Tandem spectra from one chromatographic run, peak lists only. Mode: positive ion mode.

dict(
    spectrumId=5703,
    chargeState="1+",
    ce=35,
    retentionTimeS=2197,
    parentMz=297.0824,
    productMz=[281.070],
    rel=[100]
)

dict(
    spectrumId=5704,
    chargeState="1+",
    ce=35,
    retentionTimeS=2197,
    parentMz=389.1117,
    productMz=[149.045, 166.865, 223.126, 281.042, 296.998, 347.889, 353.195, 370.358, 370.999],
    rel=[11, 6, 6, 3, 100, 3, 3, 2, 16]
)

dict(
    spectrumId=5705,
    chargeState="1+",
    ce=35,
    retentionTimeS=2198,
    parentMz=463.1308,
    productMz=[167.169, 171.116, 175.043, 193.162, 195.129, 207.045, 213.048, 223.018, 225.034, 240.939, 341.004, 371.073, 381.176, 399.193, 402.367, 403.432, 405.204, 420.278, 422.390, 426.805, 429.351, 434.195, 439.281, 442.359, 444.873, 448.347, 450.430, 454.209],
    rel=[3, 2, 2, 5, 2, 20, 3, 6, 2, 7, 4, 24, 8, 10, 3, 3, 3, 3, 20, 18, 3, 2, 5, 4, 100, 6, 3, 8]
)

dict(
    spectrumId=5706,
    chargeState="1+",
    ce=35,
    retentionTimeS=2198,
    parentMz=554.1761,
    productMz=[198.222, 222.978, 267.018, 296.322, 338.107, 355.196, 356.729, 370.365, 371.063, 401.471, 419.054, 430.106, 451.968, 462.029, 494.385, 496.112, 505.029, 506.928, 509.918, 512.739, 513.699, 518.018, 518.941, 522.423, 535.241, 536.224, 537.255, 538.664],
    rel=[3, 6, 5, 3, 5, 4, 4, 13, 71, 7, 6, 6, 5, 3, 3, 6, 3, 5, 3, 8, 7, 25, 14, 5, 16, 100, 6, 5]
)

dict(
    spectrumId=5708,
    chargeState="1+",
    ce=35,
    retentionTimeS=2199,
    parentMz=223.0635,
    productMz=[182.954, 207.112, 208.082, 209.033],
    rel=[7, 100, 17, 8]
)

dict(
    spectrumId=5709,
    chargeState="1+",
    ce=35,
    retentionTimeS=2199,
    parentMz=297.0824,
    productMz=[281.089],
    rel=[100]
)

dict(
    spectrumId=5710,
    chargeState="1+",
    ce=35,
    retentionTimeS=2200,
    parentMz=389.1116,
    productMz=[149.138, 166.864, 223.047, 281.174, 297.024, 371.067],
    rel=[11, 8, 7, 2, 100, 17]
)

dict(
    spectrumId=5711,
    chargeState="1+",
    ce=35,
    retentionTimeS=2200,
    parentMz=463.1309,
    productMz=[149.093, 169.126, 193.248, 207.122, 276.991, 281.043, 282.866, 296.811, 326.690, 338.172, 340.041, 343.227, 355.058, 363.729, 371.031, 381.863, 383.207, 384.179, 392.784, 399.252, 417.415, 421.966, 427.223, 428.985, 439.736, 442.949, 444.759, 446.226],
    rel=[4, 3, 3, 11, 3, 7, 3, 6, 4, 4, 5, 5, 7, 5, 23, 5, 5, 4, 6, 11, 14, 21, 6, 13, 11, 11, 100, 3]
)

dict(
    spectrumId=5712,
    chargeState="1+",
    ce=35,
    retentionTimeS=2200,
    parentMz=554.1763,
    productMz=[224.865, 280.135, 283.160, 329.369, 335.945, 357.100, 365.390, 366.164, 370.960, 403.283, 412.475, 423.094, 428.344, 464.328, 478.113, 491.336, 495.391, 508.732, 509.415, 512.530, 515.857, 516.579, 518.463, 519.107, 535.619, 536.292, 536.896, 538.442],
    rel=[3, 4, 4, 3, 5, 2, 3, 3, 100, 2, 5, 3, 6, 2, 3, 7, 11, 10, 6, 10, 10, 3, 29, 4, 41, 33, 8, 7]
)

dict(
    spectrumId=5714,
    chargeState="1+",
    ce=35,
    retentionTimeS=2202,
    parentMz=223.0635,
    productMz=[183.132, 207.082, 208.057, 209.055],
    rel=[7, 100, 19, 9]
)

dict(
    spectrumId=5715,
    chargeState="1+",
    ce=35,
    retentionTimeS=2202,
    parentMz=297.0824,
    productMz=[281.123],
    rel=[100]
)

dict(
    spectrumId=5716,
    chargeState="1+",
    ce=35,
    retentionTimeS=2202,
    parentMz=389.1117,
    productMz=[133.065, 149.117, 223.083, 281.216, 296.966, 347.851, 371.011],
    rel=[2, 9, 6, 5, 100, 3, 20]
)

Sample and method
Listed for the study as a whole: Physcomitrium patens, blank sample
Mass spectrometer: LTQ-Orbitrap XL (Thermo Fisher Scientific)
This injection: strain: Gransden; organism: Physcomitrium patens; tissue: gametophore; treatment: 18O treatment
Project: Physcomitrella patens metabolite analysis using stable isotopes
